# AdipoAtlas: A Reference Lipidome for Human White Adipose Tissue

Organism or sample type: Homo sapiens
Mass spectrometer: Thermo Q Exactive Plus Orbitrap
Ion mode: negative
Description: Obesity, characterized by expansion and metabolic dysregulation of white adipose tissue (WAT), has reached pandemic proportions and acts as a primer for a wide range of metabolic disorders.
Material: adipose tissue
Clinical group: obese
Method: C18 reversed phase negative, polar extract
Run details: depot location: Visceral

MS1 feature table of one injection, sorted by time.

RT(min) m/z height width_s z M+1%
6.60 709.365 2.0e5 15 1 33
6.60 642.381 1.6e5 13 1 19
6.60 424.285 1.1e5 10 1 24
6.60 845.340 5.0e4 12 - -
6.60 770.308 4.2e4 13 - -
6.60 777.352 9.0e4 16 1 36
6.60 288.936 7.8e4 9 1 17
6.60 372.275 5.8e4 9 1 22
6.60 771.335 5.1e4 15 - -
6.61 572.384 2.6e5 15 - -
6.61 634.334 2.2e5 13 1 30
6.61 221.025 9.1e4 350 - -
6.61 631.349 5.9e4 13 1 34
6.62 556.317 3.8e4 13 - -
6.65 485.338 2.7e5 11 - -
6.65 417.241 9.0e4 10 1 19
6.65 702.321 8.8e4 17 - -
6.67 486.341 6.3e4 10 - -
6.72 386.291 3.9e5 10 - -
6.72 478.294 1.8e5 10 1 24
6.73 376.262 7.5e4 9 1 24
6.76 387.294 8.2e4 9 - -
6.77 134.865 8.2e5 23 - -
6.77 257.212 4.2e4 19 - -
6.83 288.936 1.0e5 10 1 15
6.89 288.936 1.0e5 8 - -
6.95 271.228 7.0e4 10 1 19
6.96 146.966 1.1e5 204 - -
6.96 172.958 6.2e4 7 - -
6.98 401.925 3.7e4 102 - -
7.00 301.217 3.3e5 8 1 21
7.05 387.156 4.3e4 8 - -
7.06 524.336 3.5e5 17 - -
7.09 372.901 1.4e5 327 - -
7.09 525.339 1.0e5 16 - -
7.09 592.323 4.9e4 17 - -
7.10 178.978 8.1e5 7 - -
7.10 288.936 1.1e5 92 - -
7.11 284.925 3.9e4 93 - -
7.16 504.271 4.3e4 12 - -
7.18 436.283 3.3e5 11 1 24
7.24 134.865 8.6e5 17 - -
7.25 406.145 3.9e4 10 - -
7.26 216.937 5.8e4 112 - -
7.30 277.217 6.4e4 15 - -
7.31 134.865 8.8e5 21 - -
7.31 158.975 8.3e5 4 - -
7.31 526.351 9.1e4 21 - -
7.32 550.352 5.7e4 16 - -
7.37 242.943 1.1e6 77 - -
7.37 226.963 7.6e4 389 - -
7.38 297.243 4.5e4 24 1 26
7.38 560.886 4.1e4 76 - -
7.41 377.237 4.0e4 9 - -
7.43 158.977 7.4e5 7 - -
7.43 718.417 4.2e4 9 - -
7.44 655.422 9.2e5 9 1 44
7.44 691.398 2.3e5 9 1 37
7.44 701.427 2.1e5 9 1 42
7.44 462.299 1.2e5 12 1 27
7.44 356.924 5.3e4 84 - -
7.44 656.885 3.9e4 38 - -
7.45 520.849 4.6e4 106 - -
7.45 554.346 4.2e4 13 1 30
7.46 402.885 4.1e4 147 - -
7.47 388.307 4.8e4 9 - -
7.48 712.839 3.9e4 41 - -
7.49 718.855 3.8e4 31 - -
7.49 178.978 7.7e5 7 - -
7.49 508.876 1.4e5 84 - -
7.49 339.233 6.6e4 8 - -
7.49 365.237 5.0e4 8 - -
7.53 583.256 5.8e4 9 - -
7.55 178.978 7.4e5 22 - -
7.56 504.864 8.0e4 109 - -
7.56 552.367 5.5e4 19 - -
7.56 430.928 6.5e4 112 - -
7.56 492.899 5.7e4 80 - -
7.56 508.304 3.7e4 14 - -
7.57 440.889 1.9e5 116 - -
7.57 644.851 7.2e4 63 - -
7.58 299.259 9.2e4 9 1 23
7.58 344.281 3.8e4 9 - -
7.59 158.975 7.1e5 3 - -
7.59 168.836 4.3e4 82 - -
7.62 368.889 1.6e5 111 1 7
7.62 243.953 5.0e4 78 - -
7.63 134.865 8.5e5 7 - -
7.65 294.953 2.0e5 137 - -
7.65 395.908 4.2e4 95 - -
7.65 578.869 4.1e4 59 - -
7.66 514.893 2.8e5 108 - -
7.66 362.941 2.2e5 116 - -
7.66 424.912 7.0e4 86 - -
7.67 166.924 9.4e4 426 - -
7.67 588.837 3.6e4 36 - -
7.70 164.927 2.7e5 468 - -
7.73 561.122 4.3e4 9 - -
7.74 356.130 9.3e4 9 - -
7.76 134.865 9.6e5 19 - -
7.76 361.181 4.2e4 9 - -
7.78 227.202 5.2e4 11 - -
7.87 395.220 9.2e4 9 1 27
7.87 463.208 5.8e4 8 1 28
7.91 370.296 5.4e4 10 - -
7.94 404.302 5.1e4 10 - -
7.94 134.866 3.8e5 10 - -
7.96 393.214 8.7e4 9 - -
8.00 415.192 4.9e4 13 - -
8.03 519.150 4.3e4 10 - -
8.04 134.865 9.6e5 13 - -
8.04 382.145 1.2e5 11 1 13
8.04 271.228 1.1e5 26 - -
8.04 743.438 7.0e4 9 1 45
8.04 587.138 6.9e4 11 1 31
8.05 697.432 3.1e5 8 1 47
8.05 733.409 7.8e4 7 1 42
8.05 387.197 6.0e4 11 - -
8.05 649.108 4.5e4 9 1 31
8.05 655.125 4.2e4 11 - -
8.06 451.163 4.9e4 12 - -
8.08 253.217 1.6e5 12 1 17
8.08 383.175 3.8e4 8 - -
8.11 242.943 1.1e6 22 - -
8.11 568.362 3.0e5 13 1 33
8.12 636.350 4.8e4 12 1 37
8.20 502.427 3.8e4 10 1 46
8.22 299.259 6.4e4 9 - -
8.22 416.302 6.4e4 10 - -
8.26 134.865 9.5e5 4 - -
8.26 480.309 4.7e4 11 1 35
8.26 501.178 1.3e5 10 1 26
8.26 637.153 9.6e4 10 1 23
8.26 432.161 7.7e4 9 - -
8.26 437.212 6.9e4 10 1 29
8.26 705.140 4.7e4 11 - -
8.26 621.176 4.2e4 9 - -
8.27 371.220 2.2e5 10 1 22
8.27 433.191 1.5e5 9 1 27
8.27 439.208 1.2e5 10 1 26
8.27 569.166 8.8e4 9 1 26
8.27 485.201 6.0e4 11 1 28
8.27 507.195 5.7e4 9 - -
8.27 417.213 4.1e4 9 1 36
8.30 465.207 5.5e4 10 - -
8.32 134.865 9.6e5 14 - -
8.33 433.332 3.9e4 18 - -
8.40 379.922 5.2e4 117 - -
8.40 217.865 4.4e4 10 - -
8.41 296.890 5.8e4 105 - -
8.42 446.906 4.1e5 111 - -
8.42 576.864 1.1e5 13 - -
8.42 442.894 9.8e4 106 - -
8.43 436.877 1.2e5 109 - -
8.43 297.243 6.1e4 17 1 27
8.43 352.912 5.0e4 27 - -
8.43 536.884 5.0e4 12 - -
8.43 718.856 4.6e4 9 - -
8.44 582.881 1.7e5 16 1 11
8.44 588.898 8.8e4 103 - -
8.44 644.851 6.2e4 12 - -
8.44 598.855 4.6e4 13 - -
8.45 452.923 2.7e5 108 - -
8.45 520.910 1.6e5 106 - -
8.45 510.881 7.1e4 102 - -
8.45 530.867 6.0e4 16 - -
8.45 572.851 5.5e4 12 - -
8.45 498.916 5.0e4 14 - -
8.45 364.938 3.7e4 14 - -
8.45 419.257 8.9e4 10 - -
8.45 650.868 7.5e4 14 - -
8.52 597.175 3.7e4 15 - -
8.53 134.865 1.1e6 9 - -
8.54 408.161 1.2e5 15 1 13
8.54 613.153 1.1e5 15 - -
8.54 330.252 1.0e5 8 - -
8.54 704.337 9.1e4 18 1 38
8.54 413.212 8.8e4 13 - -
8.54 441.207 5.6e4 16 - -
8.54 204.124 4.4e4 16 - -
8.54 558.333 4.2e4 13 - -
8.55 427.163 3.7e4 11 - -
8.57 116.921 1.2e5 141 - -
8.58 329.249 3.6e5 8 - -
8.58 347.220 7.4e4 11 - -
8.58 393.213 6.0e4 11 1 25
8.58 391.262 3.9e4 8 1 30
8.58 642.395 3.8e4 9 - -
8.59 477.178 1.3e5 11 1 24
8.59 330.207 6.4e4 8 1 24
8.59 379.158 4.8e4 9 - -
8.59 445.239 4.2e4 9 - -
8.59 529.188 3.7e4 13 - -
8.60 279.233 9.9e5 9 1 19
8.60 349.242 1.9e5 9 1 18
8.60 409.191 1.4e5 10 1 28
8.60 112.040 1.2e5 9 - -
8.60 461.201 8.5e4 11 1 30
8.60 415.208 5.5e4 10 1 30
8.60 772.324 4.5e4 16 - -
8.61 636.349 2.0e5 17 1 31
8.61 545.166 1.2e5 11 1 27
8.61 681.140 5.9e4 15 1 27
8.61 483.195 4.4e4 11 - -
8.64 134.865 1.1e6 6 - -
8.68 419.180 1.4e5 11 1 24
8.68 749.128 3.6e4 17 - -
8.69 480.309 2.3e5 11 1 28
8.75 739.443 7.2e4 8 1 57
8.75 552.331 3.8e4 9 - -
8.76 396.218 5.7e5 9 - -
8.80 397.221 1.6e5 9 - -
8.80 471.254 3.6e4 9 - -
8.82 391.262 4.3e4 8 - -
8.90 134.865 1.0e6 15 - -
8.96 134.865 9.5e5 6 - -
9.01 302.899 5.5e4 80 - -
9.01 154.919 5.2e4 208 - -
9.02 308.916 9.5e4 81 - -
9.02 225.897 4.8e4 74 - -
9.02 588.837 4.6e4 58 - -
9.05 243.953 4.9e4 24 - -
9.08 173.926 6.2e4 76 - -
9.09 516.442 6.7e4 11 - -
9.12 329.249 1.7e5 10 - -
9.12 474.380 1.1e5 11 1 36
9.14 191.946 1.1e5 89 - -
9.14 419.180 9.5e4 8 1 26
9.15 134.866 3.1e5 3 - -
9.15 330.252 4.7e4 8 - -
9.20 299.259 3.9e4 11 - -
9.22 305.249 1.0e5 11 1 21
9.22 239.949 4.6e4 37 - -
9.22 284.925 4.2e4 78 - -
9.22 296.951 4.1e4 75 - -
9.23 509.190 7.6e4 8 1 31
9.23 539.102 5.6e4 8 1 25
9.23 515.897 4.0e4 70 - -
9.24 232.915 1.5e5 89 - -
9.24 462.880 7.7e4 75 - -
9.24 481.332 4.4e4 17 - -
9.24 313.238 3.8e4 9 - -
9.26 146.961 1.9e5 531 - -
9.27 134.865 9.7e5 14 - -
9.27 443.210 9.6e4 9 - -
9.28 396.891 6.2e4 76 - -
9.29 244.888 5.6e4 205 - -
9.29 426.343 3.7e4 4 - -
9.30 246.936 4.0e4 46 - -
9.31 134.865 1.0e6 5 - -
9.31 304.914 2.3e5 80 - -
9.33 317.951 6.2e4 82 - -
9.34 242.176 3.8e4 12 - -
9.35 718.856 7.5e4 34 - -
9.35 443.349 7.3e4 11 1 30
9.35 572.852 6.9e4 72 - -
9.35 666.842 4.3e4 31 - -
9.35 444.891 4.3e4 76 - -
9.35 656.825 3.8e4 26 - -
9.35 134.865 1.0e6 5 - -
9.35 780.826 3.8e4 26 - -
9.36 310.931 7.7e5 89 - -
9.36 452.923 3.7e5 79 - -
9.36 582.881 2.3e5 73 - -
9.36 372.901 1.5e5 77 - -
9.36 588.898 1.4e5 73 1 13
9.36 470.366 8.6e4 9 - -
9.36 536.884 6.1e4 66 - -
9.37 576.864 1.7e5 71 - -
9.37 333.938 7.2e4 77 - -
9.37 712.839 5.8e4 39 - -
9.38 468.896 7.5e4 78 - -
9.40 520.910 2.2e5 77 1 12
9.40 508.876 1.8e5 74 - -
9.40 650.868 1.3e5 67 - -
9.40 379.922 7.2e4 77 - -
9.40 656.885 7.0e4 57 - -
9.40 552.367 4.9e4 19 - -
9.40 640.839 4.7e4 51 - -
9.40 327.921 4.5e4 76 - -
9.40 409.293 4.3e4 10 - -
9.40 385.939 4.3e4 74 - -
9.40 521.329 3.7e4 8 - -
9.41 134.866 4.3e5 6 - -
9.41 341.306 3.2e5 9 1 24
9.41 530.867 7.8e4 74 - -
9.41 498.916 5.9e4 73 - -
9.43 356.924 6.0e4 76 - -
9.44 405.268 1.2e5 9 1 28
9.44 436.877 1.2e5 76 - -
9.44 259.934 6.0e4 79 - -
9.45 363.941 3.6e4 75 - -
9.46 234.912 5.5e4 80 - -
9.47 402.885 5.1e4 74 - -
9.48 216.937 6.5e4 76 - -
9.52 238.932 2.7e5 85 - -
9.52 394.891 9.7e4 77 - -
9.52 644.851 9.1e4 53 - -
9.52 311.934 5.2e4 77 - -
9.52 646.857 3.9e4 45 - -
9.52 532.302 3.8e4 10 - -
9.53 378.918 9.1e5 78 - -
9.53 226.966 4.4e5 85 1 15
9.53 464.314 2.3e5 11 1 24
9.53 300.902 1.5e5 84 - -
9.53 424.912 7.1e4 75 - -
9.53 352.912 6.8e4 74 - -
9.53 492.899 6.6e4 72 - -
9.53 506.861 4.4e4 37 - -
9.53 364.878 4.2e4 27 - -
9.54 215.868 6.4e4 64 - -
9.54 228.903 4.1e4 79 - -
9.54 296.890 6.5e4 78 - -
9.54 376.903 6.1e4 80 - -
9.54 447.909 4.9e4 73 - -
9.54 401.925 4.5e4 76 - -
9.56 368.889 2.0e5 78 - -
9.57 451.343 1.8e5 10 1 32
9.57 370.887 6.3e4 77 - -
9.57 560.886 4.9e4 65 - -
9.57 168.836 3.7e4 30 - -
9.58 430.928 9.0e4 74 - -
9.58 217.865 4.0e4 37 - -
9.60 395.908 5.3e4 74 - -
9.62 240.929 8.9e4 84 - -
9.63 362.941 2.9e5 77 - -
9.63 306.919 2.9e5 84 - -
9.63 294.953 2.8e5 79 1 12
9.63 440.889 2.2e5 75 - -
9.63 374.906 1.6e5 79 - -
9.63 504.864 1.1e5 73 - -
9.63 148.950 6.1e4 77 - -
9.63 520.849 5.5e4 78 - -
9.63 566.903 4.8e4 59 - -
9.63 312.875 4.6e4 87 - -
9.64 158.976 7.1e5 17 - -
9.64 446.906 4.7e5 78 - -
9.64 514.893 3.9e5 74 - -
9.64 288.936 1.2e5 77 - -
9.64 510.881 9.1e4 76 - -
9.64 598.855 6.4e4 72 - -
9.64 578.869 6.1e4 72 - -
9.64 298.887 4.2e4 74 - -
9.64 626.301 4.2e4 7 - -
9.64 463.896 3.9e4 72 - -
9.65 228.963 6.2e4 83 - -
9.65 364.938 4.5e4 76 - -
9.65 469.913 3.7e4 61 - -
9.67 442.894 1.2e5 77 - -
9.67 157.012 8.1e4 279 - -
9.68 197.963 5.9e4 80 - -
9.68 604.872 3.9e4 18 - -
9.69 104.954 1.3e5 203 - -
9.70 438.874 4.4e4 74 - -
9.71 256.955 8.9e4 71 - -
9.71 400.909 6.3e4 80 - -
9.71 265.951 5.2e4 78 - -
9.71 172.958 5.1e4 9 - -
9.71 498.847 4.5e4 61 - -
9.75 305.249 9.3e4 10 - -
9.78 158.975 7.0e5 2 - -
9.79 544.295 6.4e4 10 - -
9.81 611.279 1.2e5 10 - -
9.82 475.304 2.0e5 10 1 32
9.82 673.249 4.3e4 10 - -
9.83 407.317 7.4e5 9 1 26
9.83 139.040 6.2e4 9 - -
9.83 372.312 5.1e4 10 - -
9.84 331.264 2.3e5 10 1 24
9.84 167.837 5.7e4 37 - -
9.86 543.292 1.9e5 10 - -
9.86 679.266 6.4e4 10 1 33
9.86 533.263 3.7e4 11 - -
9.86 421.245 3.0e5 10 1 23
9.86 519.143 9.5e4 11 - -
9.86 521.141 7.9e4 10 1 30
9.86 170.833 6.1e4 34 - -
9.86 612.282 4.1e4 10 - -
9.86 605.262 4.1e4 8 - -
9.86 741.237 3.7e4 10 - -
9.87 169.833 4.0e4 35 - -
9.92 489.233 3.7e4 8 - -
9.96 417.207 5.4e4 8 - -
9.96 419.353 5.2e4 13 1 42
9.97 384.161 1.1e5 9 1 16
9.97 467.338 8.2e4 8 - -
9.97 725.128 4.2e4 10 - -
9.97 573.176 3.8e4 9 - -
9.97 651.124 3.7e4 10 - -
9.98 499.364 4.2e4 10 1 34
9.98 589.153 8.8e4 9 - -
9.99 323.220 5.5e4 9 - -
10.00 374.132 4.1e4 10 - -
10.01 385.191 7.9e4 9 1 19
10.02 115.921 9.4e5 386 - -
10.02 453.178 9.5e4 9 - -
10.02 521.165 9.5e4 9 1 24
10.02 389.212 7.5e4 8 1 29
10.02 437.201 7.1e4 9 - -
10.02 369.213 4.7e4 8 - -
